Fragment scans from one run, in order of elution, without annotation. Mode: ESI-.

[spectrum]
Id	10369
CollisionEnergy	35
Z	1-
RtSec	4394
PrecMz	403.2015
# M/Z  abundance
203.164  0.03
256.236  0.04
316.333  0.04
359.309  0.52
360.279  1.00

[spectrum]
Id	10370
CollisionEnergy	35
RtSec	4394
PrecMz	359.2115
# M/Z  abundance
189.085  0.15
203.068  0.21
207.167  0.11
245.188  0.11
255.238  0.39
272.182  0.11
273.249  0.18
275.215  0.13
315.341  0.31
341.242  1.00

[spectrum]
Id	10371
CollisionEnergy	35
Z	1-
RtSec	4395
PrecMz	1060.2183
# M/Z  abundance
809.331  0.31
810.277  1.00
811.266  0.40

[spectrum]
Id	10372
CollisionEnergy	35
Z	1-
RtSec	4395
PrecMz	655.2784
# M/Z  abundance
265.261  0.37
403.971  0.44
457.010  0.66
532.200  0.59
551.485  0.57
565.673  0.43
567.302  1.00
609.721  0.46
625.748  0.41
632.774  0.52

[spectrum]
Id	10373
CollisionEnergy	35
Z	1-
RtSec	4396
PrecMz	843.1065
# M/Z  abundance
592.520  0.06
593.161  1.00

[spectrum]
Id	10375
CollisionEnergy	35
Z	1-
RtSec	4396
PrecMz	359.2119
# M/Z  abundance
189.069  0.17
203.186  0.22
234.114  0.10
248.178  0.09
255.238  0.39
272.242  0.13
273.207  0.18
275.208  0.16
315.355  0.29
341.267  1.00

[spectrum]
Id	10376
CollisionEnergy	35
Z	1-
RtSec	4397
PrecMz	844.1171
# M/Z  abundance
593.140  1.00

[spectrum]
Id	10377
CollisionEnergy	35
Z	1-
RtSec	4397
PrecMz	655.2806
# M/Z  abundance
366.829  0.35
395.397  0.31
403.972  0.52
507.483  0.44
595.886  0.29
603.155  0.65
609.030  1.00
611.507  0.73
636.638  0.85
637.545  0.31

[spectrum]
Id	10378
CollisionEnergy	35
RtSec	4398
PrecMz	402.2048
# M/Z  abundance
165.056  0.03
203.097  0.04
255.275  0.04
358.288  1.00

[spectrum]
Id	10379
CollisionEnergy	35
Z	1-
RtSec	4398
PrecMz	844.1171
# M/Z  abundance
593.173  0.45
594.184  1.00
595.154  0.92

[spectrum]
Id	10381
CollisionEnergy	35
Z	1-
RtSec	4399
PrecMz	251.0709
# M/Z  abundance
175.088  0.10
178.122  0.25
179.199  0.07
192.100  0.07
207.175  0.55
208.103  0.60
209.220  0.16
222.995  1.00
233.162  0.11
235.929  0.17

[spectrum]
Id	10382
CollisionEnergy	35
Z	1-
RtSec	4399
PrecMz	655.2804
# M/Z  abundance
404.179  1.00
431.212  0.32
499.033  0.25
517.250  0.20
593.569  0.22
609.024  0.41
611.127  0.28
623.446  0.24
625.468  0.35
637.476  0.97

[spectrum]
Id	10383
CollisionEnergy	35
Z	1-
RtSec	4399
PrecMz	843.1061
# M/Z  abundance
593.141  1.00

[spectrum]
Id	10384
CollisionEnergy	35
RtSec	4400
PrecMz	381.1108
# M/Z  abundance
129.033  0.12
251.163  1.00
253.232  0.09
285.152  0.09
321.183  0.10
335.272  0.14
336.974  0.08
338.309  0.15
339.126  0.13
366.423  0.08

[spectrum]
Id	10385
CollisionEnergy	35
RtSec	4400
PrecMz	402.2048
# M/Z  abundance
203.170  0.04
314.317  0.03
358.274  1.00

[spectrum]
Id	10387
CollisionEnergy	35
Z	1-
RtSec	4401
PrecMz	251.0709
# M/Z  abundance
146.106  0.06
165.095  0.10
193.056  0.06
206.156  0.26
207.120  0.95
208.140  0.51
208.991  0.35
222.107  0.71
223.157  1.00
224.056  0.34

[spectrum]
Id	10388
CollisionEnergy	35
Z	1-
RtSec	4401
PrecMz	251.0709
# M/Z  abundance
148.943  0.19
180.134  0.13
181.931  0.22
194.032  0.10
208.261  0.28
209.009  0.40
210.084  0.25
222.147  0.19
223.164  1.00
224.063  0.22

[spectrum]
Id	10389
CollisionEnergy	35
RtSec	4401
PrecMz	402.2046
# M/Z  abundance
358.265  1.00

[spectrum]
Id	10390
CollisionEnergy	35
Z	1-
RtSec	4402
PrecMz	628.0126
# M/Z  abundance
376.974  1.00

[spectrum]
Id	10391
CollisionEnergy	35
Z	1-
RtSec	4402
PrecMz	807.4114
# M/Z  abundance
403.275  1.00
483.376  0.17
555.189  0.64
556.242  0.27
693.923  0.20
760.691  0.43
763.481  0.49
770.147  0.17
785.227  0.32
789.507  0.63

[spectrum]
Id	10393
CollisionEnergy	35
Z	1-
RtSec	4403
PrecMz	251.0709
# M/Z  abundance
146.116  0.09
149.016  0.10
166.960  0.09
180.942  0.08
206.951  0.66
208.077  1.00
209.263  0.06
221.793  0.32
223.253  0.72
224.192  0.12

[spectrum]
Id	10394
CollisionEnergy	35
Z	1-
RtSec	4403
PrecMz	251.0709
# M/Z  abundance
179.142  0.20
193.935  0.07
206.187  0.10
207.189  0.47
208.131  1.00
209.116  0.53
209.953  0.07
222.129  0.41
223.160  0.77
224.140  0.56

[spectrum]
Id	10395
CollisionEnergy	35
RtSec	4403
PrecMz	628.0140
# M/Z  abundance
377.006  1.00

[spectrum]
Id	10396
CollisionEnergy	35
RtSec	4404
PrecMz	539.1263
# M/Z  abundance
206.920  0.48
371.805  0.49
423.449  0.80
431.236  1.00
493.282  0.68
494.684  0.40
495.403  0.38
503.260  0.66
511.801  0.41
520.906  0.58

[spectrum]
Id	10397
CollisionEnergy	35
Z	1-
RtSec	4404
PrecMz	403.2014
# M/Z  abundance
257.183  0.04
277.217  0.05
341.393  0.07
359.216  0.26
360.254  0.25
361.344  1.00

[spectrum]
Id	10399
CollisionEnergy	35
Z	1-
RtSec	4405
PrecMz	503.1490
# M/Z  abundance
251.148  1.00
295.171  0.16
339.090  0.07
372.159  0.05
383.265  0.06
413.474  0.07
456.365  0.07
457.276  0.31
459.147  0.08
488.327  0.07

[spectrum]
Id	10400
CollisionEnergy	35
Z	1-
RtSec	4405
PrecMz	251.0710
# M/Z  abundance
179.209  0.07
180.027  0.18
180.893  0.09
194.064  0.07
207.025  0.79
208.259  1.00
209.122  0.25
222.084  0.18
223.101  0.42
224.085  0.65

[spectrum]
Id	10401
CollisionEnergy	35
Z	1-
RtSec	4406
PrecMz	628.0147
# M/Z  abundance
376.991  1.00

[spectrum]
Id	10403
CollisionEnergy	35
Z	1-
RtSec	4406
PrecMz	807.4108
# M/Z  abundance
359.386  0.59
375.126  0.61
403.200  0.91
443.237  0.79
547.958  0.32
555.262  0.75
677.288  0.32
763.082  0.69
763.729  0.30
789.139  1.00

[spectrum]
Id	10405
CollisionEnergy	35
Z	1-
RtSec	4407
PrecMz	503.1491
# M/Z  abundance
251.138  1.00
295.198  0.21
365.226  0.07
383.084  0.09
443.474  0.05
457.199  0.50
459.228  0.19
484.932  0.08
487.170  0.06
488.401  0.13

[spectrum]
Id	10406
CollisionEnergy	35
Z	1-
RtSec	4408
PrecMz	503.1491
# M/Z  abundance
251.110  0.94
252.069  0.82
296.029  0.42
403.135  0.87
443.399  0.24
457.977  1.00
459.527  0.26
468.288  0.51
480.682  0.28
486.394  0.26

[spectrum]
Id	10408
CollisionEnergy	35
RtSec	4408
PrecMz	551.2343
# M/Z  abundance
256.902  0.18
309.287  0.30
357.720  0.13
367.128  0.14
384.399  0.14
385.240  1.00
499.257  0.12
505.293  0.51
507.350  0.27
533.340  0.21

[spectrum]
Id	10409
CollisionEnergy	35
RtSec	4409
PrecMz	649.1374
# M/Z  abundance
257.226  0.09
275.211  0.53
276.127  0.10
397.451  0.12
398.356  0.11
559.342  0.66
603.012  0.26
605.242  1.00
630.643  0.22
631.551  0.10

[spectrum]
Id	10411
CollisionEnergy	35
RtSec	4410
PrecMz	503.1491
# M/Z  abundance
251.142  1.00
295.156  0.33
339.099  0.08
369.295  0.10
382.969  0.17
443.429  0.09
457.197  0.45
459.295  0.13
485.255  0.11
488.207  0.20

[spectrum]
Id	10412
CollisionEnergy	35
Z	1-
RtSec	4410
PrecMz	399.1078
# M/Z  abundance
367.097  1.00
371.195  0.06

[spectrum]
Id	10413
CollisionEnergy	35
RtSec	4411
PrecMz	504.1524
# M/Z  abundance
251.144  0.97
252.207  0.57
295.144  0.67
383.272  0.42
443.465  0.85
458.249  0.68
459.431  0.44
460.429  0.70
468.174  1.00
486.314  0.50

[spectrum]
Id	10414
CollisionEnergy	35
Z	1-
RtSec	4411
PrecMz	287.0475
# M/Z  abundance
153.182  0.03
175.125  0.05
186.913  0.04
242.762  0.12
251.119  1.00
267.307  0.05
268.308  0.03
269.168  0.24

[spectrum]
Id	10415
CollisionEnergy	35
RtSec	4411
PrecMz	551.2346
# M/Z  abundance
257.167  0.51
291.080  0.67
308.997  0.59
385.332  1.00
404.329  0.22
455.302  0.38
499.325  0.28
505.275  0.48
506.903  0.42
515.319  0.27

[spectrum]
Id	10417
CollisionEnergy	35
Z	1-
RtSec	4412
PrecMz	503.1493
# M/Z  abundance
251.268  0.88
252.227  0.75
296.110  0.22
403.281  0.46
414.316  0.26
457.480  0.54
458.251  1.00
468.220  0.97
486.412  0.39
489.237  0.44

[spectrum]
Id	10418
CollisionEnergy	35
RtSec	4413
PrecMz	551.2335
# M/Z  abundance
257.056  0.30
291.149  0.40
309.190  1.00
332.905  0.14
351.198  0.17
385.300  0.84
455.144  0.21
505.060  0.33
507.380  0.22
517.412  0.35

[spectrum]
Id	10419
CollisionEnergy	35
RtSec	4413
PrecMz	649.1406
# M/Z  abundance
275.143  0.39
276.126  0.17
373.450  0.27
417.066  0.07
587.388  0.09
600.990  0.07
602.824  0.16
605.313  1.00
610.229  0.15
630.489  0.14

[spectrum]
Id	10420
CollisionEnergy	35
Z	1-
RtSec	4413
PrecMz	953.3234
# M/Z  abundance
531.319  0.19
597.204  0.22
679.371  0.29
757.338  1.00
777.200  0.41
789.313  0.33
815.250  0.29
833.235  0.39
909.232  0.27
935.284  0.32

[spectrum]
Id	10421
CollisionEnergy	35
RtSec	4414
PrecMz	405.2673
# M/Z  abundance
341.394  0.20
359.245  1.00
360.271  0.06
361.403  0.48
387.306  0.10

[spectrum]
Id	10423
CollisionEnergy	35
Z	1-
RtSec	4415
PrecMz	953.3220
# M/Z  abundance
581.307  0.19
597.257  0.34
625.334  0.13
757.401  1.00
777.330  0.57
801.201  0.14
815.112  0.50
833.247  0.24
905.550  0.18
935.213  0.75

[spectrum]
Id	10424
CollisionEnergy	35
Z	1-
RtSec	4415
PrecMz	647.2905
# M/Z  abundance
257.102  0.10
274.002  0.04
275.118  1.00
309.171  0.24
371.139  0.11
601.162  0.09
603.033  0.03
605.154  0.04
629.155  0.06

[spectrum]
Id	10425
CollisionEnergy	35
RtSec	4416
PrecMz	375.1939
# M/Z  abundance
165.074  0.10
209.070  0.21
259.184  0.22
277.156  0.31
287.240  0.67
313.334  0.05
329.315  0.06
331.296  0.30
339.263  0.05
357.225  1.00

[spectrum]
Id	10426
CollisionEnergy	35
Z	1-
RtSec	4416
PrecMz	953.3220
# M/Z  abundance
680.224  0.28
756.511  0.40
758.321  1.00
772.233  0.27
778.326  0.50
815.711  0.32
816.351  0.34
865.731  0.47
909.819  0.31
936.422  0.60

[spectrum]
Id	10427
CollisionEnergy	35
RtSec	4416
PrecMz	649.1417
# M/Z  abundance
275.056  0.69
276.059  0.16
277.305  0.11
309.092  0.13
372.262  0.09
558.999  0.08
602.467  0.08
603.199  0.28
605.335  1.00
631.435  0.18

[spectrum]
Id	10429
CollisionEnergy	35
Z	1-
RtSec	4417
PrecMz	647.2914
# M/Z  abundance
256.938  0.23
275.048  1.00
309.106  0.08
371.369  0.34
397.181  0.08
517.307  0.08
601.006  0.09
601.611  0.07
624.936  0.06
629.400  0.08

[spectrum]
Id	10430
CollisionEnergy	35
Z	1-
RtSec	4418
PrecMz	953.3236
# M/Z  abundance
401.128  0.18
597.318  0.59
755.258  0.32
757.386  1.00
777.197  0.45
815.373  0.69
833.019  0.18
905.227  0.23
909.496  0.39
935.307  0.31

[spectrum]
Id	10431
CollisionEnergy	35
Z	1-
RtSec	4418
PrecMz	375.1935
# M/Z  abundance
165.077  0.11
209.144  0.23
259.273  0.18
277.250  0.35
287.208  0.65
313.282  0.03
331.241  0.30
357.246  1.00

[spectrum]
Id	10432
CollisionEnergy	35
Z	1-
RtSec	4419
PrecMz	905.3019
# M/Z  abundance
535.404  0.30
575.518  0.35
681.421  0.66
695.368  0.43
699.473  0.35
711.414  0.14
713.124  0.34
731.326  0.61
877.462  0.09
889.401  1.00

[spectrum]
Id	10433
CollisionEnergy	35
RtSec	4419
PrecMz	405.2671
# M/Z  abundance
341.312  0.12
359.300  1.00
361.304  0.11
387.319  0.05

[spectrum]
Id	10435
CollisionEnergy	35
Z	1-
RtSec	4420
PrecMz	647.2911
# M/Z  abundance
257.020  0.33
275.203  1.00
309.149  0.15
371.361  0.21
397.314  0.07
517.293  0.03
573.135  0.04
601.173  0.04
630.432  0.03

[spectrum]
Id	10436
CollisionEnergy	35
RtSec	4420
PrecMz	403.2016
# M/Z  abundance
255.272  0.03
339.358  0.04
357.180  0.05
359.356  1.00

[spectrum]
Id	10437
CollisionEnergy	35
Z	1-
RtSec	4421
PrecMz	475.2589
# M/Z  abundance
277.331  1.00

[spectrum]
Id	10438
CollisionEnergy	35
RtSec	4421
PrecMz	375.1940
# M/Z  abundance
164.968  0.10
209.091  0.21
259.221  0.33
271.265  0.04
277.207  0.33
287.347  0.75
313.330  0.11
329.251  0.05
331.261  0.27
357.411  1.00

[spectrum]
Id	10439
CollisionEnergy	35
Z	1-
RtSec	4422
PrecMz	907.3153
# M/Z  abundance
535.228  0.24
589.418  0.20
681.312  0.50
695.439  0.20
699.366  0.23
711.298  0.33
713.284  0.18
731.398  0.35
877.490  0.30
889.294  1.00

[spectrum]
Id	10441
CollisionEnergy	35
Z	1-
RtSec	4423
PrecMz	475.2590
# M/Z  abundance
277.241  1.00

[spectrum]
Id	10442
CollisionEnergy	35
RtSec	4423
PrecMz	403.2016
# M/Z  abundance
165.083  0.03
203.156  0.04
275.253  0.03
339.397  0.07
357.341  0.10
359.275  1.00

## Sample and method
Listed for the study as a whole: Petroselinum crispum, blank sample
MS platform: LTQ-FT (Thermo Fisher Scientific)
Sample: tissue: root; organism: Petroselinum crispum; cultivar: Paramount; treatment: cultivation shelf grown, 15N labeled
Title: LC-MS analysis of parsley
Repository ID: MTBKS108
